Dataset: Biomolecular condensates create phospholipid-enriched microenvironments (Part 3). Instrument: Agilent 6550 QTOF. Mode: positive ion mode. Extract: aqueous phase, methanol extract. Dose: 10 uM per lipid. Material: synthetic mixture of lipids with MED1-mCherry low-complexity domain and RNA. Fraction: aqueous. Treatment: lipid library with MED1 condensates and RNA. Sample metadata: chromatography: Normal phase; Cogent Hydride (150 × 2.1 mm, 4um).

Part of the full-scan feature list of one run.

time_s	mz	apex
554	538.592	4.2e3
554	299.162	3.9e3
554	166.122	3.8e3
554	571.520	3.8e3
554	295.262	3.6e3
554	201.113	3.4e3
555	318.301	4.8e4
555	159.077	2.2e4
555	329.245	1.9e4
555	369.311	1.7e4
555	413.337	1.2e4
555	719.010	1.1e4
555	415.317	9.7e3
555	397.343	9.6e3
555	123.099	6.9e3
555	203.147	5.8e3
555	342.291	5.4e3
555	373.305	5.4e3
555	139.092	5.3e3
555	453.402	5.1e3
555	262.105	5.0e3
555	427.313	4.8e3
555	180.139	4.7e3
555	248.237	4.5e3
555	345.274	4.5e3
555	723.005	4.1e3
556	283.203	3.7e4
556	533.502	2.8e4
556	327.263	1.8e4
556	922.010	1.2e4
556	441.368	8.5e3
556	363.322	7.7e3
556	306.205	5.6e3
556	359.289	5.5e3
556	401.336	5.4e3
556	297.205	4.3e3
556	395.312	4.3e3
556	240.164	4.1e3
557	210.134	1.8e4
557	301.214	1.7e4
